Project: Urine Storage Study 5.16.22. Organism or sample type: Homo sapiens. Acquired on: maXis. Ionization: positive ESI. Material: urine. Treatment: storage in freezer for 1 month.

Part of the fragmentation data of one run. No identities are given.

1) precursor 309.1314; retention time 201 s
Low (below 10%): m/z 81.069; 120.081; 121.065; 136.076; 138.090; 145.100; 147.080; 217.091
Mid (10-50%): m/z 131.085
High (above 50% of base peak): m/z 309.130

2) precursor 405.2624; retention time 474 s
Low (below 10%): m/z 123.080; 133.085; 293.137
Mid (10-50%): m/z 89.059
High (above 50% of base peak): m/z 405.263

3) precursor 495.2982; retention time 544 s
Low (below 10%): m/z 113.062; 123.043; 181.085; 251.087; 265.102
Mid (10-50%): m/z 493.277; 493.316
High (above 50% of base peak): m/z 495.299

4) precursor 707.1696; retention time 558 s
Low (below 10%): m/z 184.073; 285.010; 301.058; 355.071; 356.068; 357.068; 358.069; 373.096; 705.375
High (above 50% of base peak): m/z 707.167

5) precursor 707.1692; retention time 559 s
Low (below 10%): m/z 184.072; 209.079; 223.064; 285.009; 287.008; 299.066; 356.067; 357.069; 361.020
High (above 50% of base peak): m/z 707.168

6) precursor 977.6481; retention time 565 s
Mid (10-50%): m/z 416.182; 472.240; 528.304; 581.240; 637.303; 693.362; 749.426
High (above 50% of base peak): m/z 415.174; 471.237; 527.299

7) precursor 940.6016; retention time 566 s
Low (below 10%): m/z 353.156; 471.241; 584.247
Mid (10-50%): m/z 937.575; 938.584
High (above 50% of base peak): m/z 940.600

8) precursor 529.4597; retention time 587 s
Low (below 10%): m/z 123.043; 133.088; 137.056; 181.084; 209.078; 223.092; 271.111; 527.292; 527.436
High (above 50% of base peak): m/z 529.458

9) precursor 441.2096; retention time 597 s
Mid (10-50%): m/z 209.076; 223.095; 253.106; 267.120
High (above 50% of base peak): m/z 121.062; 123.043; 181.087; 193.084; 237.110; 239.151

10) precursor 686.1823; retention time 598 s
Mid (10-50%): m/z 225.043; 281.053; 285.011; 300.064; 356.073; 357.070; 359.028
High (above 50% of base peak): m/z 223.064; 299.063; 355.070

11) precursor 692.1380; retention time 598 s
Low (below 10%): m/z 209.078; 367.175
Mid (10-50%): m/z 123.041; 223.065; 225.060; 301.060; 357.069; 358.075; 373.100
High (above 50% of base peak): m/z 692.140

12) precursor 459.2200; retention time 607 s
Low (below 10%): m/z 95.085; 121.063; 123.120; 137.096; 181.082
Mid (10-50%): m/z 123.042; 197.079
High (above 50% of base peak): m/z 457.349

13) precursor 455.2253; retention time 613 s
High (above 50% of base peak): m/z 89.061; 123.041; 124.047; 209.077; 237.111; 255.121; 323.148; 453.215; 453.252; 453.290

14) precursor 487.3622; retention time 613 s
Low (below 10%): m/z 121.064; 123.040; 123.083; 153.053; 193.084; 195.101; 197.079; 279.154; 485.244
High (above 50% of base peak): m/z 487.361

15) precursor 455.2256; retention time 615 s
Mid (10-50%): m/z 137.055
High (above 50% of base peak): m/z 114.066; 123.041; 179.066; 181.087; 193.087; 209.077; 221.112; 223.095; 267.125

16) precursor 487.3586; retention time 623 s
Low (below 10%): m/z 89.061; 165.091; 179.106; 181.084; 209.074; 223.090; 233.188; 255.122
Mid (10-50%): m/z 123.041
High (above 50% of base peak): m/z 487.364

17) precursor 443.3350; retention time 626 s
Low (below 10%): m/z 133.088; 137.059; 165.092; 179.106; 237.111; 251.129; 315.176; 369.198
Mid (10-50%): m/z 121.064
High (above 50% of base peak): m/z 443.334

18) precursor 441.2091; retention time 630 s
Mid (10-50%): m/z 181.081; 193.089; 209.116; 235.133; 251.124; 439.196; 439.231
High (above 50% of base peak): m/z 123.040; 209.077; 237.109

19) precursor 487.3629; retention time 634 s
Low (below 10%): m/z 121.064; 165.091; 197.083; 205.088; 209.079; 253.105; 283.120
Mid (10-50%): m/z 123.040; 181.084
High (above 50% of base peak): m/z 487.360

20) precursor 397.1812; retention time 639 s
Mid (10-50%): m/z 211.096; 251.090
High (above 50% of base peak): m/z 121.062; 209.078; 237.105; 395.200; 397.179

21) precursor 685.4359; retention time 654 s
High (above 50% of base peak): m/z 685.435

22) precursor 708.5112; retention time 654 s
Mid (10-50%): m/z 439.202; 496.268; 552.335; 608.393; 664.457; 708.510
High (above 50% of base peak): m/z 495.265; 551.329; 607.390; 663.453

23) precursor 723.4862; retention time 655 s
Low (below 10%): m/z 496.269; 552.331; 664.457
Mid (10-50%): m/z 495.266; 551.328; 607.391; 608.392; 663.454; 686.438
High (above 50% of base peak): m/z 685.435

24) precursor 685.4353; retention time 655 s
Low (below 10%): m/z 553.333
High (above 50% of base peak): m/z 685.435

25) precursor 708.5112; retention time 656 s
Mid (10-50%): m/z 439.201; 496.270; 552.332; 608.394; 664.456; 708.512
High (above 50% of base peak): m/z 495.266; 551.329; 607.391; 663.454

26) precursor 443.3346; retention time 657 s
Low (below 10%): m/z 123.041; 147.083; 165.089; 181.081; 183.062; 197.074; 441.214; 441.322
Mid (10-50%): m/z 121.063
High (above 50% of base peak): m/z 443.335

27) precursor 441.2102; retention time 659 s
Mid (10-50%): m/z 121.063; 137.059; 193.083; 195.102; 235.126; 237.110; 239.090; 311.148; 439.239
High (above 50% of base peak): m/z 123.041

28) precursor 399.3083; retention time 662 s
Low (below 10%): m/z 121.066; 123.040; 165.089; 179.066; 193.079; 207.102; 271.155; 397.186; 397.224
High (above 50% of base peak): m/z 399.308

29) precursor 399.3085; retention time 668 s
Low (below 10%): m/z 121.063; 137.056; 181.085; 197.078; 209.117; 267.119; 397.191
Mid (10-50%): m/z 123.041; 209.080
High (above 50% of base peak): m/z 399.307

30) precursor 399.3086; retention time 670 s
Low (below 10%): m/z 121.066; 149.056; 210.083; 211.097; 251.129; 397.183
Mid (10-50%): m/z 123.041; 137.056; 209.080
High (above 50% of base peak): m/z 399.308

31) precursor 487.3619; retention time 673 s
Low (below 10%): m/z 121.065; 123.043; 165.089; 179.102; 181.081; 209.077; 255.121
High (above 50% of base peak): m/z 487.359

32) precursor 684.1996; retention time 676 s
Mid (10-50%): m/z 149.043; 209.078; 225.042; 239.095; 342.022; 430.092; 681.601
High (above 50% of base peak): m/z 355.072; 359.028; 429.085

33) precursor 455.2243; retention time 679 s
Mid (10-50%): m/z 121.059; 193.081; 235.130; 237.115
High (above 50% of base peak): m/z 123.043; 123.079; 209.077; 223.097; 267.119; 293.135

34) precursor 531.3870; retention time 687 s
Low (below 10%): m/z 97.065; 123.040; 181.084; 209.078; 223.095; 255.120; 529.387; 529.461
Mid (10-50%): m/z 197.076
High (above 50% of base peak): m/z 531.387

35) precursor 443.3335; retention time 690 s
Low (below 10%): m/z 121.063; 181.083; 197.076; 209.075; 221.112; 237.108; 295.155; 441.244
Mid (10-50%): m/z 123.040
High (above 50% of base peak): m/z 443.334

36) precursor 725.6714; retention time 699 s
Low (below 10%): m/z 181.080; 195.100; 255.117; 295.151; 723.375; 723.499
Mid (10-50%): m/z 123.042; 685.440; 686.439
High (above 50% of base peak): m/z 725.679

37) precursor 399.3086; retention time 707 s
Low (below 10%): m/z 137.059; 181.085; 209.076; 211.093; 253.106; 397.183; 397.215
Mid (10-50%): m/z 121.062; 123.041
High (above 50% of base peak): m/z 399.307

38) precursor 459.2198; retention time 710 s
Low (below 10%): m/z 86.096; 179.067; 181.086; 183.066; 197.076; 235.133; 251.125
Mid (10-50%): m/z 123.041; 237.111
High (above 50% of base peak): m/z 457.348

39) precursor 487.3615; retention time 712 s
Low (below 10%): m/z 137.059; 183.061; 197.075; 209.075; 253.144; 485.343
High (above 50% of base peak): m/z 487.360

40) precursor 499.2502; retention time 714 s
Mid (10-50%): m/z 121.060; 179.071; 181.078; 195.098; 197.079; 251.125; 497.224; 499.252
High (above 50% of base peak): m/z 123.041; 237.111

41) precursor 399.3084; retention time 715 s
Low (below 10%): m/z 83.989; 123.039; 137.057; 181.081; 195.101; 208.102; 271.157; 397.216
Mid (10-50%): m/z 121.062
High (above 50% of base peak): m/z 399.308

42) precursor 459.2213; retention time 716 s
Low (below 10%): m/z 123.041; 132.987; 137.055; 183.063; 197.079; 211.092; 251.135; 255.122; 267.122
High (above 50% of base peak): m/z 457.350

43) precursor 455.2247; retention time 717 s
Mid (10-50%): m/z 181.081; 195.099; 209.078; 223.092; 237.113; 265.103; 453.208; 453.240; 453.361
High (above 50% of base peak): m/z 123.041

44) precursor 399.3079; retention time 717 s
Low (below 10%): m/z 121.063; 137.059; 165.089; 181.085; 193.085; 197.079; 209.078; 237.111
Mid (10-50%): m/z 123.040
High (above 50% of base peak): m/z 399.309

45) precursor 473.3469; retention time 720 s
Low (below 10%): m/z 123.038; 137.056; 179.109; 181.085; 193.083; 237.102; 471.342
Mid (10-50%): m/z 197.080; 267.123
High (above 50% of base peak): m/z 473.345

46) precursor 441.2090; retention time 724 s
Mid (10-50%): m/z 181.083; 183.062; 251.127; 267.115; 295.146
High (above 50% of base peak): m/z 123.041; 221.118; 235.130; 237.108; 439.232

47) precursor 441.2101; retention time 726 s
Mid (10-50%): m/z 121.064; 137.062; 181.081; 184.889; 255.120; 267.121; 439.338
High (above 50% of base peak): m/z 123.041; 209.077; 237.110
